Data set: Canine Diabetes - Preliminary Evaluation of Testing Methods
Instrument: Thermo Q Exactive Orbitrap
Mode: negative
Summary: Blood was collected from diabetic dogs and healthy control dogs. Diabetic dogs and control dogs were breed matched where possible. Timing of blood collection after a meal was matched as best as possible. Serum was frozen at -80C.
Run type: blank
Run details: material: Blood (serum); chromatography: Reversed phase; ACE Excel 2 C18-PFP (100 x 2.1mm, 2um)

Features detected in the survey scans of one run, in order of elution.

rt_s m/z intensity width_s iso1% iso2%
660 387.1561 5.5e4 2 26 -
661 326.9032 3.4e4 32 - -
661 431.2285 3.9e4 2 20 -
662 183.0046 1.6e5 3 9 -
663 152.0354 3.7e4 4 - -
663 450.2792 9.6e4 4 - -
663 441.2438 4.9e4 4 22 -
664 256.1916 3.5e4 2 - -
664 365.2098 2.1e5 2 20 31
664 459.1915 6.9e4 2 23 -
664 387.1919 6.7e4 2 23 28
664 90.9799 3.2e4 6 - -
664 465.2080 6.3e4 2 28 -
665 439.2469 1.4e5 4 26 -
665 403.2699 6.3e4 4 - -
665 173.1182 3.8e4 12 - -
665 241.1443 3.2e4 3 - -
665 82.9536 5.3e4 31 - -
665 215.1649 3.9e4 2 - -
666 88.9877 2.2e5 13 - -
667 180.0795 1.1e5 4 - -
667 181.0877 3.8e4 4 - -
667 179.0713 1.7e5 3 - -
667 213.1495 3.2e4 2 - -
668 102.9488 6.3e4 83 - -
668 91.0297 4.2e4 33 - -
668 379.1513 3.3e4 2 19 -
668 146.0611 4.3e4 2 - -
669 375.1172 1.7e5 3 17 -
669 189.0669 1.5e5 2 - -
669 89.0241 1.0e5 32 - -
669 197.9631 9.7e4 31 - -
669 233.0567 7.7e4 3 13 -
669 144.0453 3.5e4 2 - -
669 121.9441 4.9e4 31 - -
669 240.0596 3.6e4 3 - -
670 239.0596 2.2e5 3 - -
670 301.1656 4.5e4 2 20 -
670 243.1600 1.4e5 2 14 -
670 356.1326 5.2e4 2 - -
671 214.0721 1.8e5 2 9 -
672 401.1328 3.4e4 2 21 -
672 211.1339 5.9e4 2 15 -
673 237.0743 1.2e5 3 12 -
673 125.0972 8.6e4 3 11 -
673 299.1862 6.2e4 3 17 -
673 90.9810 3.1e4 9 - -
674 140.9862 1.5e5 85 - -
675 285.1257 3.3e4 11 - -
676 397.0405 3.2e4 2 - -
676 316.9477 6.1e4 31 - -
677 457.2444 3.5e4 2 25 -
678 199.0976 6.6e4 4 14 -
678 288.1452 2.9e5 2 18 -
678 214.0721 2.2e5 2 9 -
678 171.0664 1.3e5 3 8 -
678 280.1685 5.5e4 13 - -
678 356.1328 5.0e4 3 18 -
678 272.1865 4.2e4 13 - -
678 231.9315 9.5e4 83 - -
679 290.1973 1.5e5 14 - -
679 187.1339 9.6e4 3 8 -
679 237.1132 4.6e4 2 - -
680 145.9417 5.7e4 54 - -
680 349.1404 1.6e5 2 19 -
680 188.9515 9.2e4 4 10 70
680 136.8946 6.1e4 31 - -
680 343.2602 4.9e4 2 24 -
681 221.0819 8.8e4 2 17 -
681 229.1443 3.6e4 3 - -
681 192.9286 2.7e5 32 - -
681 194.9242 1.1e5 33 - -
681 207.9311 3.9e4 36 - -
682 189.9315 8.8e4 51 - -
682 317.1140 3.2e4 3 - -
682 260.9161 6.0e4 31 - -
682 102.9333 5.6e4 39 - -
682 152.0354 5.5e4 5 - -
682 90.9333 3.9e4 30 - -
683 146.9234 3.1e5 45 - -
683 329.2331 2.5e5 3 21 -
683 146.9660 1.4e5 31 - -
683 802.5608 4.0e4 17 - -
684 148.9188 1.2e5 45 - -
684 468.0853 5.9e4 2 - -
684 348.1666 4.4e4 2 - -
684 349.1019 2.3e5 3 20 -
684 462.0694 1.2e5 2 - -
684 390.0694 5.7e4 2 - -
684 364.0478 5.3e4 2 - -
684 826.5605 4.7e4 16 51 -
685 384.0542 4.9e4 2 - -
685 681.1943 4.7e4 2 - -
685 619.1518 4.3e4 1 - -
685 289.0692 3.7e4 1 - -
685 348.0867 3.3e4 2 - -
685 619.2241 1.6e5 2 36 -
685 613.2071 1.5e5 2 45 -
685 410.0536 1.4e5 2 - -
685 412.0559 5.0e4 2 - -
685 311.1324 4.0e4 2 - -
685 838.3517 2.1e5 1 47 13
685 360.1112 1.3e5 3 32 -
685 629.1810 5.2e4 1 - -
685 391.9931 1.3e5 2 - -
685 832.3327 1.2e5 1 45 -
685 122.0361 9.3e4 2 - -
685 366.0494 9.0e4 2 - -
685 384.0832 5.7e4 2 - -
685 368.0438 5.7e4 2 - -
685 118.0661 9.3e4 2 - -
685 311.1855 4.5e4 4 - -
686 362.1001 2.4e5 3 - -
686 389.9962 2.1e5 2 - -
686 877.3613 1.8e5 1 39 -
686 871.3454 7.5e4 1 - -
686 146.0613 3.5e4 2 - -
686 190.3244 2.7e5 2 - -
686 264.5723 1.5e5 2 - -
686 189.7822 1.0e5 2 - -
686 315.1805 3.0e5 2 - -
686 189.7739 1.5e5 2 - -
686 164.8360 1.2e5 6 - -
686 916.3706 1.2e5 1 - -
686 652.2187 1.1e5 1 - -
686 263.6697 7.8e4 2 - -
686 910.3526 7.8e4 1 - -
687 303.6811 1.6e5 1 - -
687 229.4210 1.6e5 1 - -
687 429.0063 1.5e5 3 - -
687 431.0045 1.0e5 3 - -
687 697.1740 8.6e4 2 - -
687 316.1854 5.6e4 2 - -
687 185.0714 5.2e4 2 - -
687 98.9955 8.4e4 3 - -
687 131.0362 8.0e4 1 - -
687 108.0202 6.7e4 6 - -
687 123.9021 3.3e4 12 - -
687 388.1132 1.9e5 3 - -
687 302.5790 1.8e5 2 - -
687 228.6967 1.8e5 2 - -
687 116.0500 1.3e5 2 - -
687 163.0626 8.6e4 2 - -
687 965.3366 6.7e4 1 - -
687 645.2316 3.8e4 2 - -
687 157.0770 3.5e4 2 - -
687 152.0462 3.1e4 2 - -
687 88.9877 2.3e5 1 - -
687 100.0033 2.3e5 3 - -
687 949.3684 2.0e5 2 58 -
687 319.1303 1.2e5 2 - -
687 707.2013 6.0e4 2 - -
687 699.1706 3.1e4 2 - -
687 933.4017 2.6e5 2 47 -
687 366.1308 8.4e4 1 - -
687 118.9925 7.4e4 1 - -
687 967.3372 6.3e4 2 - -
687 417.1291 3.3e4 2 - -
688 399.1222 2.8e5 3 22 -
688 691.2317 1.6e5 2 49 -
688 93.0075 1.1e5 6 - -
688 697.2454 1.1e5 2 - -
688 423.0945 6.8e4 3 - -
688 175.0623 3.2e4 7 - -
688 449.0652 1.6e5 3 - -
688 451.0664 8.0e4 2 - -
688 423.0642 4.6e4 2 - -
688 363.0911 2.1e5 3 19 -
688 501.0807 8.8e4 3 - -
688 429.0823 6.1e4 2 - -
689 155.1077 4.5e4 2 - -
689 517.0519 3.5e4 2 - -
689 144.9919 3.3e4 108 - -
689 92.0066 2.3e5 343 - -
689 170.8709 1.0e5 5 - -
689 172.8677 6.8e4 2 - -
689 507.0958 6.7e4 2 - -
689 126.8810 5.2e4 3 - -
689 169.0871 3.2e4 4 - -
689 90.9800 3.1e4 14 - -
689 213.0153 1.3e5 31 9 -
689 145.0518 1.1e5 11 - -
689 163.0626 8.8e4 6 - -
689 131.0362 8.8e4 5 - -
689 148.0516 5.7e4 6 - -
689 157.0518 4.9e4 6 - -
689 121.0520 4.8e4 5 - -
689 118.0410 4.5e4 26 - -
689 132.0568 4.2e4 22 - -
689 133.0521 4.0e4 8 - -
689 140.0465 3.7e4 6 - -
689 149.0468 3.6e4 11 - -
689 113.0355 3.6e4 25 - -
690 146.9610 1.1e5 57 - -
690 158.9785 1.3e5 69 - -
690 248.9798 5.2e4 5 - -
690 107.0249 4.3e4 23 - -
690 196.0250 9.3e4 63 - -
690 96.9693 2.4e5 102 - -
690 265.1421 5.7e4 2 - -
